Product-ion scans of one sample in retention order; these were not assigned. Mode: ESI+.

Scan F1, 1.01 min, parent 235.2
232.0 : 44%
223.4 : 45%
219.9 : 46%
218.9 : 64%
206.9 : 46%
200.9 : 50%
198.9 : 96%
195.9 : 43%
188.9 : 41%
185.0 : 45%
182.9 : 80%
178.9 : 46%
177.0 : 81%
177.0 : 57%
176.9 : 46%
165.9 : 43%
164.0 : 46%
160.9 : 100%
158.9 : 60%
154.9 : 41%
150.9 : 49%
142.5 : 48%
137.9 : 55%
137.0 : 45%
129.0 : 59%
127.0 : 43%
125.9 : 49%
102.0 : 46%

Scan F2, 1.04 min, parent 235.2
233.0 : 45%
218.9 : 93%
216.9 : 40%
208.4 : 57%
198.9 : 100%
197.9 : 59%
195.9 : 45%
194.9 : 53%
191.9 : 82%
182.9 : 41%
178.4 : 57%
173.9 : 53%
168.9 : 45%
167.0 : 45%
165.9 : 61%
165.9 : 47%
164.9 : 41%
158.9 : 45%
153.0 : 45%
152.0 : 45%
146.9 : 53%
135.8 : 50%
131.0 : 68%
129.0 : 48%
115.0 : 41%
114.0 : 47%
109.1 : 51%
101.9 : 49%

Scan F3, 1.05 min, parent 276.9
255.9 : 39%
254.0 : 45%
251.9 : 39%
239.9 : 47%
238.0 : 43%
230.9 : 61%
216.9 : 52%
214.9 : 39%
213.9 : 44%
212.9 : 41%
208.1 : 42%
207.9 : 43%
202.9 : 49%
197.0 : 37%
194.9 : 81%
185.9 : 39%
173.9 : 46%
171.0 : 37%
169.9 : 46%
169.1 : 49%
166.9 : 44%
163.9 : 39%
162.9 : 65%
161.0 : 48%
153.0 : 72%
134.9 : 100%
131.0 : 43%
116.9 : 68%

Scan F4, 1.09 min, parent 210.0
194.9 : 31%
179.4 : 26%
177.0 : 44%
173.5 : 31%
169.0 : 48%
164.0 : 25%
159.0 : 71%
157.0 : 27%
155.5 : 29%
155.0 : 25%
146.0 : 25%
143.0 : 66%
141.0 : 69%
136.9 : 25%
135.0 : 24%
134.5 : 28%
134.0 : 73%
126.0 : 30%
125.0 : 25%
122.9 : 100%
121.0 : 28%
118.9 : 25%
116.9 : 35%
116.0 : 24%
107.5 : 33%
107.0 : 50%
98.0 : 25%
89.0 : 32%

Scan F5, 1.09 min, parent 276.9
255.9 : 27%
235.0 : 34%
234.9 : 33%
231.9 : 33%
205.4 : 31%
195.9 : 29%
194.9 : 30%
192.9 : 31%
185.9 : 49%
180.9 : 52%
176.9 : 43%
176.9 : 29%
172.9 : 28%
170.9 : 31%
167.4 : 29%
161.0 : 55%
153.0 : 75%
141.9 : 29%
137.0 : 27%
135.0 : 37%
134.9 : 100%
129.0 : 29%
125.9 : 29%
120.0 : 28%
116.9 : 32%
112.0 : 35%
102.0 : 35%
96.1 : 28%

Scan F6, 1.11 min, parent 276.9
248.9 : 32%
248.8 : 26%
236.9 : 39%
235.0 : 58%
233.9 : 25%
221.9 : 27%
219.1 : 31%
215.9 : 26%
212.9 : 39%
211.0 : 30%
208.4 : 31%
205.4 : 26%
200.9 : 25%
199.4 : 24%
199.0 : 29%
198.9 : 28%
194.9 : 49%
183.9 : 25%
183.9 : 38%
173.9 : 26%
169.9 : 25%
165.9 : 25%
157.0 : 30%
155.0 : 28%
153.0 : 100%
146.9 : 26%
141.9 : 24%
134.9 : 65%

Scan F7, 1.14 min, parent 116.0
116.1 : 24%
116.0 : 64%
98.0 : 100%
87.4 : 12%

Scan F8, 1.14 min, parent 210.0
206.9 : 22%
195.0 : 21%
180.0 : 22%
177.0 : 66%
173.0 : 21%
171.0 : 23%
164.0 : 21%
162.0 : 22%
160.9 : 23%
159.0 : 79%
155.1 : 26%
145.9 : 22%
143.0 : 100%
141.0 : 62%
139.0 : 31%
137.4 : 22%
134.5 : 48%
134.0 : 25%
134.0 : 46%
125.5 : 36%
125.0 : 67%
122.9 : 38%
118.9 : 21%
116.5 : 22%
116.0 : 24%
107.0 : 80%
98.0 : 61%
89.0 : 30%

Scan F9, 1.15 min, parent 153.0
153.0 : 43%
151.1 : 17%
138.1 : 9%
136.9 : 14%
136.7 : 6%
136.1 : 11%
135.1 : 16%
134.9 : 65%
127.9 : 18%
126.1 : 23%
118.9 : 17%
117.9 : 19%
116.9 : 100%
98.0 : 18%
91.1 : 12%
89.0 : 24%

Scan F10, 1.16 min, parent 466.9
428.8 : 51%
410.8 : 38%
401.8 : 47%
392.9 : 50%
391.9 : 44%
388.9 : 43%
374.3 : 38%
372.9 : 56%
370.9 : 38%
370.9 : 96%
366.9 : 43%
360.4 : 46%
359.4 : 42%
356.3 : 52%
353.3 : 40%
352.9 : 100%
350.8 : 38%
349.5 : 39%
336.9 : 42%
336.8 : 41%
335.4 : 39%
334.9 : 51%
328.4 : 43%
315.3 : 50%
292.9 : 62%
282.9 : 38%
270.9 : 50%
232.9 : 43%

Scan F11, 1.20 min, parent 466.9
446.9 : 26%
432.8 : 25%
403.9 : 26%
388.9 : 42%
381.8 : 24%
374.8 : 32%
371.9 : 29%
370.9 : 100%
368.9 : 96%
366.5 : 35%
359.9 : 29%
353.8 : 26%
352.9 : 46%
345.9 : 28%
338.9 : 27%
334.9 : 53%
332.9 : 42%
322.0 : 28%
321.4 : 25%
315.6 : 24%
312.4 : 31%
311.5 : 32%
293.9 : 25%
284.4 : 25%
283.9 : 25%
274.9 : 27%
260.9 : 27%
197.1 : 24%

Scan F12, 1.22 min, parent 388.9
386.1 : 63%
370.9 : 87%
354.9 : 60%
354.8 : 87%
337.9 : 61%
330.9 : 59%
329.9 : 57%
328.0 : 64%
320.9 : 55%
318.9 : 56%
316.9 : 85%
313.1 : 56%
312.4 : 57%
306.9 : 56%
298.9 : 71%
296.8 : 58%
292.4 : 62%
291.9 : 63%
290.9 : 58%
288.9 : 55%
280.9 : 60%
275.9 : 90%
274.9 : 100%
263.9 : 59%
247.1 : 60%
246.9 : 62%
224.9 : 59%
197.9 : 57%

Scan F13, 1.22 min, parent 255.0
253.0 : 21%
248.9 : 21%
236.9 : 34%
234.9 : 100%
232.9 : 22%
230.9 : 27%
218.9 : 46%
217.9 : 34%
216.9 : 54%
213.9 : 21%
212.9 : 21%
208.9 : 22%
201.9 : 32%
201.4 : 26%
200.9 : 26%
199.9 : 22%
198.9 : 31%
188.4 : 22%
183.9 : 38%
178.9 : 26%
177.4 : 30%
168.9 : 35%
165.4 : 22%
158.9 : 21%
156.9 : 27%
142.9 : 22%
140.9 : 22%
137.0 : 21%

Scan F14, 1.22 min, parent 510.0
499.0 : 38%
484.8 : 36%
475.3 : 39%
462.8 : 36%
444.9 : 44%
427.8 : 45%
426.9 : 39%
425.8 : 43%
423.4 : 38%
416.8 : 40%
409.8 : 37%
407.6 : 49%
405.8 : 34%
403.3 : 40%
401.0 : 38%
400.9 : 33%
392.9 : 44%
388.9 : 70%
379.0 : 35%
378.0 : 41%
375.9 : 38%
373.1 : 49%
370.9 : 100%
361.9 : 46%
349.6 : 40%
345.9 : 37%
323.4 : 35%
313.2 : 38%

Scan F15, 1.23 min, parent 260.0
255.0 : 28%
254.9 : 24%
248.9 : 45%
238.0 : 24%
237.0 : 100%
225.9 : 25%
224.9 : 24%
222.9 : 34%
218.9 : 40%
212.9 : 42%
204.9 : 35%
200.9 : 54%
199.9 : 44%
197.4 : 26%
196.9 : 24%
194.9 : 24%
182.9 : 24%
177.4 : 26%
174.9 : 28%
164.0 : 39%
164.0 : 30%
160.9 : 26%
146.0 : 26%
145.0 : 32%
135.0 : 27%
134.0 : 68%
116.0 : 26%
107.0 : 26%

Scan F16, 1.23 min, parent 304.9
278.9 : 57%
276.9 : 58%
272.9 : 56%
270.9 : 49%
269.9 : 57%
265.4 : 63%
262.9 : 53%
260.9 : 66%
258.9 : 53%
257.9 : 54%
256.4 : 55%
245.9 : 66%
238.9 : 52%
238.4 : 100%
237.4 : 60%
236.9 : 59%
228.9 : 68%
224.9 : 90%
222.9 : 52%
219.9 : 62%
211.9 : 59%
190.9 : 49%
179.9 : 54%
177.4 : 55%
140.9 : 55%
135.9 : 55%
134.9 : 60%
132.1 : 56%

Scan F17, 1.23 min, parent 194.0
189.0 : 35%
186.9 : 36%
178.9 : 34%
177.0 : 67%
171.0 : 57%
169.0 : 40%
161.9 : 17%
159.0 : 41%
155.0 : 38%
153.0 : 38%
153.0 : 26%
141.0 : 60%
136.9 : 44%
135.9 : 45%
134.9 : 100%
132.0 : 26%
130.1 : 11%
129.0 : 40%
123.0 : 41%
120.0 : 46%
117.1 : 17%
116.9 : 54%
75.9 : 50%

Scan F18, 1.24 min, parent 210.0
187.0 : 25%
178.9 : 23%
177.0 : 64%
173.0 : 29%
168.9 : 16%
164.0 : 42%
159.0 : 38%
153.0 : 20%
151.0 : 20%
146.0 : 17%
143.9 : 15%
143.0 : 100%
141.0 : 34%
139.0 : 22%
135.0 : 31%
134.9 : 38%
134.0 : 41%
133.4 : 16%
126.0 : 16%
125.0 : 59%
123.9 : 16%
123.0 : 24%
116.5 : 18%
116.0 : 44%
112.0 : 16%
107.0 : 30%
98.0 : 27%
89.0 : 15%

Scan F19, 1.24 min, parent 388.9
387.3 : 50%
372.9 : 57%
370.9 : 61%
368.9 : 53%
354.9 : 58%
343.9 : 58%
334.9 : 61%
329.4 : 52%
328.9 : 65%
328.4 : 52%
318.9 : 50%
312.9 : 89%
307.3 : 56%
305.9 : 50%
302.9 : 58%
292.9 : 59%
282.9 : 100%
274.9 : 83%
267.2 : 51%
258.9 : 81%
254.9 : 59%
243.9 : 52%
234.9 : 52%
233.6 : 66%
149.0 : 51%
134.9 : 96%
129.1 : 62%
123.1 : 48%

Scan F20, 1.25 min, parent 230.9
229.0 : 38%
221.9 : 37%
215.1 : 36%
213.9 : 35%
212.9 : 37%
209.9 : 42%
207.0 : 47%
203.9 : 45%
202.9 : 39%
202.4 : 35%
195.9 : 44%
194.9 : 100%
191.9 : 86%
190.4 : 44%
186.9 : 49%
185.4 : 43%
185.1 : 35%
184.5 : 44%
178.9 : 35%
168.9 : 35%
166.9 : 40%
161.9 : 36%
160.9 : 42%
160.0 : 37%
158.9 : 34%
156.1 : 40%
107.0 : 42%
101.9 : 39%

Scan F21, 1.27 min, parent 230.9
224.9 : 46%
216.9 : 48%
213.4 : 57%
206.9 : 62%
202.3 : 48%
202.0 : 82%
201.5 : 47%
199.4 : 84%
197.0 : 50%
194.9 : 100%
191.9 : 58%
190.4 : 59%
186.9 : 45%
185.9 : 55%
183.0 : 52%
182.9 : 51%
178.9 : 78%
176.9 : 49%
175.0 : 48%
174.9 : 58%
168.9 : 49%
164.9 : 45%
160.9 : 55%
158.9 : 78%
134.9 : 78%
134.0 : 56%
127.5 : 54%
102.0 : 92%

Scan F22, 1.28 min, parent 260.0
236.9 : 69%
234.9 : 30%
230.9 : 27%
227.4 : 28%
218.9 : 87%
212.9 : 45%
200.9 : 45%
196.9 : 27%
190.4 : 29%
184.9 : 28%
182.9 : 33%
182.1 : 26%
178.9 : 29%
173.0 : 26%
164.0 : 37%
158.9 : 31%
156.9 : 35%
155.0 : 29%
143.0 : 60%
138.4 : 30%
137.9 : 27%
134.1 : 30%
134.0 : 57%
126.0 : 28%
125.0 : 28%
116.9 : 29%
116.0 : 30%
107.0 : 100%

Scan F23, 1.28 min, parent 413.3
411.4 : 27%
387.8 : 34%
372.9 : 43%
358.9 : 26%
353.9 : 35%
352.9 : 44%
351.9 : 26%
338.9 : 37%
335.4 : 28%
334.9 : 100%
323.2 : 31%
316.9 : 27%
311.9 : 29%
310.9 : 43%
308.9 : 26%
292.9 : 47%
290.8 : 29%
281.8 : 27%
281.1 : 27%
280.6 : 30%
278.1 : 32%
254.9 : 32%
249.0 : 31%
213.5 : 41%
187.1 : 28%
119.1 : 26%
109.0 : 31%
109.0 : 27%

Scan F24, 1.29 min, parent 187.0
177.0 : 66%
163.5 : 50%
159.0 : 74%
155.9 : 42%
155.5 : 39%
153.9 : 41%
145.1 : 52%
145.0 : 43%
144.0 : 46%
143.5 : 100%
143.0 : 42%
141.0 : 75%
139.0 : 48%
137.5 : 39%
136.0 : 47%
135.0 : 63%
134.9 : 41%
134.5 : 47%
127.0 : 40%
126.0 : 95%
117.0 : 54%
116.9 : 73%
116.0 : 46%
108.0 : 50%
104.0 : 50%
100.0 : 45%
99.4 : 55%
98.0 : 43%

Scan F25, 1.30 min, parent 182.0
177.0 : 35%
175.0 : 28%
174.9 : 28%
173.0 : 37%
164.0 : 31%
157.0 : 32%
156.0 : 31%
155.0 : 33%
153.0 : 32%
143.5 : 34%
143.0 : 69%
142.0 : 29%
141.0 : 28%
134.9 : 63%
134.0 : 91%
126.5 : 30%
125.0 : 33%
123.0 : 36%
120.9 : 29%
116.9 : 100%
116.0 : 32%
114.0 : 31%
113.0 : 29%
111.0 : 28%
107.1 : 29%
102.0 : 34%
98.0 : 48%
89.0 : 30%

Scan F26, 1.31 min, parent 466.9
392.8 : 38%
388.9 : 41%
387.8 : 49%
375.9 : 47%
371.8 : 70%
370.9 : 100%
369.9 : 74%
368.9 : 50%
360.9 : 38%
356.9 : 49%
353.9 : 39%
352.9 : 46%
347.9 : 40%
340.9 : 49%
339.2 : 58%
336.4 : 42%
326.2 : 44%
317.9 : 49%
310.9 : 39%
306.9 : 42%
300.9 : 41%
299.0 : 44%
292.9 : 52%
274.9 : 41%
256.9 : 42%
254.4 : 42%
251.9 : 43%
212.9 : 41%

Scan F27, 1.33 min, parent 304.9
275.9 : 45%
273.9 : 42%
270.9 : 39%
266.9 : 39%
265.9 : 46%
264.9 : 40%
263.9 : 100%
261.5 : 42%
255.9 : 41%
253.9 : 44%
251.9 : 44%
247.4 : 42%
245.1 : 40%
242.9 : 71%
237.9 : 59%
234.9 : 46%
233.9 : 45%
233.4 : 40%
230.9 : 40%
228.9 : 45%
213.9 : 43%
212.4 : 42%
201.0 : 43%
195.4 : 42%
194.9 : 72%
177.9 : 40%
173.0 : 42%
124.9 : 49%

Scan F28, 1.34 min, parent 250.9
234.9 : 97%
232.9 : 23%
231.0 : 29%
230.9 : 39%
228.0 : 23%
227.0 : 25%
217.9 : 26%
216.9 : 100%
214.9 : 25%
212.9 : 56%
209.0 : 23%
203.4 : 23%
201.9 : 22%
201.0 : 23%
200.9 : 24%
199.9 : 27%
198.9 : 36%
185.9 : 22%
182.5 : 25%
178.9 : 27%
176.0 : 22%
175.9 : 23%
173.9 : 27%
168.9 : 22%
167.9 : 23%
146.0 : 27%
134.1 : 37%
98.0 : 30%

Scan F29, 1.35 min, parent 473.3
473.3 : 100%
447.8 : 26%
446.3 : 24%
443.9 : 35%
432.9 : 24%
428.9 : 23%
413.3 : 22%
389.9 : 27%
378.8 : 25%
376.9 : 34%
374.9 : 31%
369.9 : 26%
368.8 : 23%
364.8 : 26%
363.1 : 31%
355.9 : 29%
343.9 : 28%
330.9 : 26%
326.6 : 26%
323.3 : 31%
313.2 : 26%
301.1 : 23%
282.3 : 27%
270.9 : 29%
267.9 : 31%
265.9 : 24%
200.1 : 22%
174.0 : 23%

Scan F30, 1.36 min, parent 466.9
422.9 : 51%
404.8 : 47%
394.9 : 59%
384.3 : 46%
377.3 : 49%
372.9 : 59%
371.8 : 49%
370.9 : 100%
360.9 : 41%
360.4 : 46%
357.9 : 52%
352.9 : 72%
350.4 : 43%
346.2 : 57%
341.2 : 50%
337.9 : 62%
336.9 : 51%
334.9 : 65%
332.9 : 45%
331.4 : 48%
320.1 : 48%
316.9 : 57%
301.9 : 46%
292.9 : 44%
263.4 : 52%
256.9 : 43%
232.9 : 47%
203.0 : 47%

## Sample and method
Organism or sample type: Homo sapiens
Acquired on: maXis
Preparation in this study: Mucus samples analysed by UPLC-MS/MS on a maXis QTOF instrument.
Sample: material: sinus mucus
Project: CF sinusitis samples
Tags: cystic fibrosis, sinusitis, sputum
